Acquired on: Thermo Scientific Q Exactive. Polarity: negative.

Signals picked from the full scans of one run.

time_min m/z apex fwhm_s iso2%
3.91 233.103 9.4e5 8 -
3.97 273.135 1.1e6 15 -
4.02 283.264 1.5e7 11 2
4.02 365.247 1.3e6 12 36
4.02 269.249 1.1e6 11 -
4.02 393.278 1.0e6 12 32
4.02 281.249 3.2e6 11 -
4.02 253.217 2.5e6 11 -
4.04 255.233 2.4e7 10 -
4.04 167.020 1.5e6 7 -
4.04 116.929 9.3e5 17 -
4.05 227.202 2.8e6 9 -
4.05 241.217 2.0e6 10 -
4.06 323.091 1.2e6 6 -
4.06 293.176 2.2e6 12 -
4.06 189.040 1.9e6 11 -
4.06 253.085 1.4e6 5 28
4.07 199.170 2.2e6 8 -
4.07 171.139 8.8e5 8 -
4.07 277.129 2.6e6 6 -
4.07 278.995 1.4e6 3 -
4.07 269.212 9.7e5 6 -
4.08 157.051 7.0e6 5 -
4.08 143.035 3.2e6 4 6
4.08 199.061 1.8e6 5 -
4.08 255.088 1.1e6 6 -
4.08 173.045 7.9e6 65 -
4.08 159.066 5.4e6 6 -
4.08 231.087 4.6e6 8 -
4.08 97.066 4.5e6 5 -
4.08 217.108 3.8e6 4 -
4.08 245.103 3.5e6 5 -
4.08 201.077 3.1e6 6 -
4.08 225.008 2.6e6 4 -
4.08 187.061 2.6e6 6 -
4.08 213.077 2.3e6 6 -
4.08 169.051 2.2e6 5 -
4.08 92.928 1.9e6 9 -
4.08 125.061 1.6e6 5 -
4.08 257.103 1.6e6 6 -
4.08 113.061 1.3e6 5 -
4.08 99.045 1.3e6 6 -
4.08 101.024 1.2e6 6 -
4.08 159.030 1.2e6 8 -
4.08 131.071 1.2e6 6 -
4.08 287.114 1.1e6 15 -
4.08 259.119 1.1e6 5 -
4.08 169.087 1.1e6 5 -
4.08 87.009 1.1e6 23 -
4.08 229.072 9.1e5 7 -
4.08 311.127 9.0e5 3 -
4.08 183.066 8.9e5 6 -
4.08 273.098 8.8e5 8 -
4.09 127.040 2.3e7 5 1
4.09 215.093 8.3e6 5 -
4.09 143.071 6.9e6 9 -
4.09 83.050 3.7e6 5 -
4.09 127.076 2.9e6 5 -
4.09 171.066 2.7e6 5 -
4.09 117.056 2.5e6 7 -
4.09 227.093 1.7e6 5 -
4.09 157.123 1.7e6 8 -
4.09 257.140 1.5e6 5 -
4.09 243.087 1.4e6 6 -
4.09 229.108 1.4e6 6 -
4.09 185.082 1.3e6 5 -
4.09 94.925 1.3e6 10 -
4.09 151.040 1.1e6 5 -
4.09 217.072 1.1e6 9 -
4.09 213.150 1.0e6 4 -
4.09 203.056 9.9e5 9 -
4.09 243.124 9.8e5 5 -
4.09 141.056 9.6e5 5 -
4.09 345.156 9.3e5 5 -
4.10 275.150 1.8e6 4 -
4.10 185.118 1.7e6 4 -
4.10 85.029 1.3e6 9 -
4.10 213.113 1.2e6 4 -
4.10 289.130 1.1e6 5 -
4.10 171.103 8.0e6 4 -
4.10 199.098 3.2e6 5 -
4.10 265.075 2.6e6 4 -
4.10 115.076 1.6e6 9 -
4.10 241.108 1.2e6 5 -
4.10 227.129 1.0e6 5 -
4.11 101.061 1.5e6 8 -
4.11 157.087 1.4e6 6 -
4.11 136.077 8.8e5 5 -
4.12 129.056 6.2e6 99 -
4.12 134.895 2.4e6 12 -
4.12 87.045 1.1e6 73 -
4.13 103.040 9.6e5 44 -
4.14 145.014 1.4e6 11 -
4.15 129.019 4.0e6 13 -
4.15 145.051 3.4e6 98 -
4.20 94.981 5.9e6 171 -
6.03 126.905 1.0e6 183 -
7.16 389.291 2.4e6 95 -
7.32 146.966 4.3e6 234 -
7.63 141.017 2.7e7 186 -
